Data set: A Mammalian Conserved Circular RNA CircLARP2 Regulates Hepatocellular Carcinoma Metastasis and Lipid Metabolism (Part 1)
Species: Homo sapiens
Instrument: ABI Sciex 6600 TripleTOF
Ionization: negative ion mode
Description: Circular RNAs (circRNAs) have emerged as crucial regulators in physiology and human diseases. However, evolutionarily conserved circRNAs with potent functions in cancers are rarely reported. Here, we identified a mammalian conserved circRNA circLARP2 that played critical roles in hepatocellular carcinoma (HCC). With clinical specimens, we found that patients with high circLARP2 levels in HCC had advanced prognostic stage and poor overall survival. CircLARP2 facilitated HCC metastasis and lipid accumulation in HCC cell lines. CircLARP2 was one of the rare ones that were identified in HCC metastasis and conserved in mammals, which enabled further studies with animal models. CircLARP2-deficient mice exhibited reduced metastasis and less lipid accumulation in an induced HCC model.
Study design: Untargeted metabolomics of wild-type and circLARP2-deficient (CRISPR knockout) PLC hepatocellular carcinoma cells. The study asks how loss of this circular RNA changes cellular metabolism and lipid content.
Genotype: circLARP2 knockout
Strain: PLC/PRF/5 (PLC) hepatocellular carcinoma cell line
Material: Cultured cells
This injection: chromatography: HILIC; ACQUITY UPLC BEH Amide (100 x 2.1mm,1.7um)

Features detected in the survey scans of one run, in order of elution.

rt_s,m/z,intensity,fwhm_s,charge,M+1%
254,834.205,1.5e3,3,-,-
254,629.058,1.3e3,5,-,-
254,730.997,1.1e3,3,-,-
254,214.049,1.0e3,5,-,-
255,789.029,6.2e3,4,1,23
255,693.050,4.2e3,3,-,-
255,860.103,4.2e3,5,-,-
255,529.078,4.1e3,5,-,-
255,627.055,2.9e3,3,-,-
255,764.125,2.9e3,4,-,-
255,862.093,2.7e3,3,-,-
255,282.085,2.3e3,8,-,-
255,227.359,2.2e3,3,-,-
255,552.007,2.0e3,5,-,-
255,828.963,1.6e3,3,-,-
255,508.064,1.3e3,5,-,-
255,894.089,1.1e3,3,-,-
255,188.999,1.0e3,3,-,-
255,887.005,4.8e3,3,1,29
255,339.018,3.7e3,10,-,-
255,327.045,3.3e3,9,-,-
255,436.992,2.1e3,5,-,-
255,231.067,2.0e3,6,-,-
255,340.020,1.8e3,4,-,-
255,1180.941,1.7e3,3,-,-
255,525.990,1.7e3,5,-,-
255,506.024,1.7e3,5,-,-
255,857.855,1.6e3,5,-,-
255,823.011,1.6e3,3,-,-
255,649.983,1.3e3,3,-,-
255,1082.956,1.3e3,3,-,-
255,408.046,1.3e3,3,-,-
255,661.904,1.2e3,5,-,-
256,659.913,2.3e3,5,-,-
256,360.026,2.0e3,6,1,19
256,284.980,1.8e3,4,-,-
256,314.977,1.7e3,7,-,-
256,479.981,1.6e3,5,-,-
256,384.955,1.5e3,3,-,-
256,793.885,1.1e3,3,-,-
256,1113.859,9.4e2,7,-,-
257,336.970,4.1e3,5,-,-
257,458.002,4.0e3,7,-,-
257,132.946,3.6e3,7,-,-
257,524.991,2.1e3,4,-,-
257,428.875,1.9e3,7,-,-
257,759.884,1.4e3,5,-,-
257,624.825,1.3e3,6,-,-
257,171.139,1.2e3,6,-,-
257,955.849,1.2e3,4,-,-
257,751.939,1.2e3,7,-,-
257,817.928,6.1e3,7,1,27
257,382.953,3.5e3,9,-,-
257,555.975,3.3e3,4,-,-
257,506.889,3.3e3,7,-,-
257,1013.885,2.4e3,7,-,-
257,1109.858,2.2e3,8,-,-
257,883.767,1.3e3,5,-,-
257,751.928,1.3e3,5,1,36
257,917.891,1.1e3,3,-,-
257,142.975,1.0e3,7,-,-
257,849.913,9.5e2,3,-,-
258,786.790,3.3e3,7,-,-
258,490.857,2.5e3,7,-,-
258,722.817,1.1e3,6,-,-
258,678.892,9.4e2,6,-,-
259,846.823,6.5e3,5,1,23
259,686.812,6.2e3,7,1,34
259,621.964,5.8e3,7,-,-
259,328.899,4.3e3,7,-,-
259,1041.798,2.2e3,4,-,-
259,410.910,1.6e3,7,-,-
259,338.928,1.3e3,7,-,-
259,630.908,1.3e3,8,-,-
259,652.869,1.2e3,5,-,-
259,606.862,1.0e3,4,-,-
259,650.875,8.5e3,6,-,-
259,454.919,8.2e3,5,-,-
259,1138.763,6.5e3,4,1,30
259,156.506,6.3e3,6,-,-
259,1136.758,6.0e3,4,-,-
259,408.912,5.4e3,7,-,-
259,882.768,5.2e3,7,-,-
259,1042.789,3.0e3,3,-,-
259,434.948,2.6e3,4,-,-
259,1137.782,2.6e3,5,-,-
259,555.984,2.4e3,3,-,-
259,351.846,2.2e3,5,-,-
259,820.777,2.2e3,5,-,-
259,553.898,2.0e3,6,-,-
259,749.860,1.9e3,4,-,-
259,508.882,1.8e3,8,-,-
259,524.859,1.7e3,5,-,-
259,914.908,1.6e3,8,-,-
259,653.960,1.6e3,7,1,34
259,916.767,1.4e3,5,-,-
259,168.991,1.2e3,8,-,-
259,822.784,1.1e3,4,-,-
259,1186.752,9.7e2,3,-,-
259,945.805,9.5e2,5,-,-
259,1082.716,9.2e2,5,-,-
260,748.847,6.5e3,5,-,-
260,884.767,4.7e3,7,1,21
260,310.934,3.5e3,7,-,-
260,336.966,3.0e3,4,-,-
260,982.746,2.7e3,6,1,27
260,622.833,1.9e3,3,-,-
260,604.862,1.9e3,4,-,-
260,449.510,1.8e3,5,-,-
260,651.888,1.8e3,4,-,-
260,238.992,1.8e3,10,-,-
260,557.974,1.5e3,6,-,-
260,750.851,1.4e3,4,-,-
260,160.993,1.4e3,5,-,-
260,1178.705,1.3e3,5,1,40
260,254.173,1.2e3,4,-,-
260,233.060,1.1e3,5,-,-
260,1012.897,1.1e3,5,-,-
260,547.164,1.0e3,5,-,-
260,946.795,9.8e2,5,-,-
260,776.861,9.7e2,4,-,-
260,1087.807,9.6e2,5,-,-
260,722.934,9.5e2,5,-,-
261,588.837,7.4e3,6,-,-
261,784.792,5.6e3,6,1,23
261,980.743,3.8e3,5,-,-
261,426.878,2.5e3,9,-,-
261,284.977,2.4e3,6,-,-
261,1176.699,1.9e3,5,-,-
261,392.878,1.6e3,6,-,-
261,492.860,1.5e3,5,-,-
261,1014.887,1.2e3,5,-,-
261,774.875,1.0e3,5,-,-
261,913.905,6.8e3,7,-,-
261,61.018,5.7e3,70,-,-
261,328.041,4.9e3,9,-,-
261,141.017,4.5e3,14,-,-
261,915.901,3.8e3,8,-,-
261,1011.879,3.4e3,8,-,-
261,427.019,2.5e3,7,-,-
261,479.980,2.5e3,3,-,-
261,721.951,2.5e3,8,-,-
261,819.921,1.8e3,3,-,-
261,1051.821,1.4e3,4,-,-
261,917.905,1.3e3,3,-,-
261,891.861,1.0e3,3,-,-
261,649.991,9.3e2,3,-,-
262,789.032,8.4e3,5,-,-
262,595.067,7.0e3,4,-,-
262,889.009,2.7e3,5,-,-
262,757.884,2.5e3,7,-,-
262,227.354,1.9e3,5,-,-
262,398.121,1.7e3,5,-,-
262,694.047,1.3e3,3,-,-
262,693.896,1.1e3,6,-,-
262,552.001,1.1e3,5,-,-
263,212.094,8.2e3,7,1,7
263,833.190,5.4e3,2,1,57
263,302.135,4.3e3,5,-,-
263,931.166,3.9e3,2,-,-
263,551.057,1.3e3,5,-,-
263,736.222,6.3e3,3,-,-
263,470.193,2.8e3,3,-,-
263,550.191,2.2e3,3,-,-
263,298.203,2.2e3,4,-,-
263,694.150,1.6e3,3,-,-
263,582.131,1.6e3,4,-,-
263,606.095,1.3e3,3,-,-
263,381.139,1.0e3,4,-,-
264,452.215,3.5e3,3,-,-
264,671.225,2.6e3,3,-,-
264,719.240,2.5e3,3,-,-
264,372.133,2.3e3,3,-,-
264,143.034,1.9e3,7,-,-
264,653.192,1.6e3,3,-,-
264,113.024,1.1e3,18,-,-
265,129.688,5.7e3,6,-,-
265,242.100,4.7e3,5,-,-
265,204.020,3.3e3,6,-,-
265,186.053,2.7e3,6,-,-
265,311.152,2.1e3,5,-,-
265,414.241,1.9e3,5,-,-
265,357.226,1.6e3,4,-,-
265,654.183,1.5e3,4,-,-
265,524.159,1.4e3,3,-,-
265,317.150,1.3e3,3,-,-
265,206.015,1.2e3,5,-,-
265,542.113,1.1e3,3,-,-
265,161.044,3.5e3,8,-,-
265,171.141,1.5e3,4,-,-
265,270.078,9.3e2,5,-,-
266,371.179,7.1e3,5,-,-
266,161.047,5.1e3,4,-,-
266,212.088,4.5e3,7,-,-
266,194.069,1.9e3,6,-,-
266,142.053,1.8e3,4,-,-
266,188.052,1.2e3,4,-,-
266,219.174,1.1e3,10,-,-
266,343.170,9.2e2,7,-,-
266,331.057,6.9e3,5,-,-
266,274.033,4.2e3,3,-,-
266,202.073,3.9e3,5,-,-
267,385.160,8.0e3,4,-,-
267,102.056,3.9e3,5,-,-
267,366.106,3.1e3,4,-,-
267,288.073,3.1e3,10,-,-
268,307.081,2.5e3,7,-,-
268,398.165,2.2e3,5,-,-
268,280.102,1.9e3,3,-,-
268,332.050,1.5e3,3,-,-
268,333.055,1.0e3,6,-,-
268,459.192,8.3e3,6,1,21
268,407.131,4.4e3,7,-,-
268,200.039,1.4e3,3,-,-
268,292.036,1.4e3,7,-,-
268,276.062,1.3e3,5,-,-
269,407.137,5.5e3,6,-,-
269,217.426,3.5e3,7,-,-
269,456.104,1.6e3,3,-,-
269,303.083,1.0e3,5,-,-
269,296.095,9.6e2,4,-,-
270,357.109,7.0e3,10,1,27
270,348.106,3.8e3,8,-,-
270,316.078,3.3e3,5,-,-
270,454.107,2.7e3,7,-,-
270,318.098,2.6e3,9,-,-
270,345.069,2.5e3,6,-,-
270,138.019,1.9e3,20,-,-
270,390.123,1.5e3,8,-,-
270,417.124,7.6e3,5,1,25
270,78.958,1.8e3,7,-,-
271,401.154,4.4e3,5,-,-
271,359.083,4.1e3,5,1,12
271,187.108,2.6e3,7,-,-
271,259.062,2.4e3,5,-,-
271,420.125,1.6e3,6,-,-
272,379.171,1.9e3,5,-,-
272,566.279,1.9e3,5,-,-
272,159.567,1.2e3,5,-,-
272,187.042,1.2e3,13,-,-
272,74.025,6.8e3,5,-,-
272,152.995,3.2e3,7,-,-
272,317.092,3.1e3,7,-,-
272,343.109,2.8e3,5,-,-
272,98.024,2.4e3,5,-,-
272,301.119,2.2e3,7,1,17
272,72.046,1.2e3,5,-,-
273,331.095,2.5e3,4,1,26
273,246.021,2.2e3,8,-,-
274,202.071,1.4e3,12,-,-
274,173.092,1.3e3,8,-,-
274,276.030,9.6e2,7,-,-
274,217.118,4.8e3,7,-,-
274,100.041,1.7e3,10,-,-
274,221.978,1.3e3,7,-,-
275,283.078,3.6e3,11,-,-
275,259.059,2.3e3,3,-,-
275,306.035,2.0e3,9,1,15
276,230.046,3.6e3,9,1,13
276,215.031,2.6e3,16,1,13
276,157.125,2.3e3,7,-,-
276,206.002,2.3e3,9,1,10
276,289.129,1.9e3,7,1,20
276,203.085,1.2e3,11,-,-
276,181.053,9.9e2,11,-,-
276,415.201,9.5e2,3,-,-
277,190.037,1.6e3,16,-,-
278,144.066,2.9e3,7,-,-
278,233.020,1.4e3,11,-,-
278,357.213,1.1e3,4,-,-
279,272.125,4.4e3,6,1,16
279,153.067,1.6e3,9,-,-
279,154.062,1.3e3,16,-,-
279,76.970,1.2e3,11,-,-
279,231.098,1.1e3,8,-,-
280,305.015,2.9e3,6,-,-
281,245.039,1.8e3,6,-,-
282,201.024,2.8e3,24,-,-
282,142.050,2.8e3,4,-,-
282,218.017,1.9e3,4,-,-
282,248.974,1.2e3,4,-,-
282,414.197,3.6e3,3,-,-
282,307.108,1.3e3,3,-,-
282,121.029,1.3e3,20,-,-
282,176.057,1.2e3,4,-,-
282,368.110,1.1e3,11,-,-
282,130.050,1.0e3,4,-,-
283,310.113,7.7e3,3,-,-
283,328.107,5.9e3,4,-,-
283,327.061,1.9e3,4,-,-
283,165.992,1.7e3,4,-,-
283,299.069,1.3e3,6,-,-
283,261.014,1.3e3,4,-,-
283,724.363,1.0e3,7,-,-
284,317.091,6.1e3,3,-,-
284,342.145,5.1e3,4,-,-
284,301.124,1.4e3,2,-,-
284,210.040,1.1e3,5,-,-
284,228.064,5.8e3,4,-,-
284,343.999,1.4e3,8,-,-
284,438.017,1.1e3,3,-,-
285,356.015,3.4e3,5,-,-
285,299.006,1.1e3,7,-,-
286,453.993,6.6e3,4,-,-
286,551.970,4.4e3,4,1,22
286,441.973,3.2e3,5,-,-
286,392.877,1.9e3,6,-,-
286,455.994,1.8e3,6,-,-
286,943.884,1.2e3,3,-,-
286,588.834,7.8e3,7,-,-
286,314.984,2.1e3,8,-,-
286,183.076,1.9e3,5,-,-
286,132.946,1.9e3,9,-,-
286,747.920,1.8e3,4,1,38
286,338.927,1.7e3,7,-,-
286,443.971,1.1e3,3,-,-
286,426.876,1.1e3,3,-,-
286,142.974,1.0e3,11,-,-
287,884.763,4.6e3,3,1,29
287,590.835,3.7e3,13,-,-
287,338.965,2.4e3,5,-,-
287,410.910,2.3e3,5,-,-
287,508.886,2.2e3,13,-,-
287,539.947,1.9e3,5,-,-
287,690.804,1.8e3,10,-,-
287,984.745,1.5e3,9,-,-
287,730.873,1.2e3,13,-,-
288,686.814,8.3e3,12,1,26
288,882.768,7.3e3,11,-,-
288,182.074,7.0e3,8,-,-
288,784.787,6.8e3,7,1,25
288,980.743,3.8e3,11,1,40
288,1078.718,2.7e3,11,-,-
288,604.863,2.7e3,13,-,-
288,436.950,1.9e3,9,-,-
288,1176.687,1.8e3,11,1,42
288,606.864,1.6e3,5,-,-
288,312.933,1.2e3,13,-,-
288,637.933,1.1e3,6,-,-
288,428.872,9.8e2,5,-,-
288,163.061,2.8e3,6,-,-
288,1176.704,1.9e3,5,-,-
288,328.901,1.8e3,11,-,-
288,883.757,1.7e3,9,-,-
288,788.790,1.6e3,7,-,-
288,315.097,1.4e3,10,-,-
288,146.085,1.3e3,3,-,-
288,553.900,1.3e3,4,-,-
288,924.843,9.3e2,3,-,-
289,899.886,6.7e3,9,-,-
289,1138.762,5.7e3,9,-,-
289,846.833,5.6e3,9,-,-
289,156.505,5.5e3,10,-,-
289,506.886,5.1e3,13,-,-
289,999.875,2.9e3,8,-,-
289,826.866,1.9e3,7,-,-
289,1043.773,1.6e3,9,1,65
289,926.828,1.0e3,10,-,-
289,1186.752,9.8e2,3,-,-
290,453.927,8.5e3,9,-,-
290,1136.772,4.7e3,9,-,-
290,1042.793,2.8e3,5,-,-
290,651.883,2.7e3,5,-,-
290,841.848,2.2e3,10,-,-
290,449.507,1.5e3,10,-,-
290,244.061,1.2e3,12,-,-
290,357.943,1.2e3,9,-,-
290,1095.891,1.1e3,6,-,-
290,997.865,4.1e3,7,-,-
290,1097.847,3.1e3,7,-,-
290,515.915,2.7e3,3,-,-
290,369.078,2.7e3,6,-,-
290,858.963,2.5e3,6,-,-
290,1095.839,2.4e3,7,1,52
290,377.020,2.3e3,5,-,-
290,571.013,2.2e3,3,-,-
290,473.041,1.8e3,5,-,-
290,1082.722,1.6e3,9,-,-
290,939.818,1.6e3,10,-,-
290,966.878,1.5e3,6,-,-
290,1098.835,1.4e3,3,-,-
290,492.856,1.4e3,14,-,-
290,1063.871,1.3e3,6,-,-
290,956.943,1.2e3,5,-,-
290,115.719,9.7e2,7,-,-
291,748.852,7.6e3,9,-,-
291,899.900,7.3e3,6,1,41
291,473.999,6.2e3,6,-,-
291,571.975,6.0e3,7,1,52
291,565.036,5.9e3,7,-,-
291,399.096,4.7e3,8,-,-
291,944.804,4.2e3,9,1,45
291,669.946,3.9e3,5,-,-
291,760.992,3.6e3,5,-,-
291,769.932,3.3e3,7,-,-
291,865.904,3.1e3,5,1,66
291,671.950,3.1e3,6,-,-
291,762.992,2.9e3,4,-,-
291,1139.751,2.6e3,7,1,95
291,1195.819,2.4e3,6,1,49
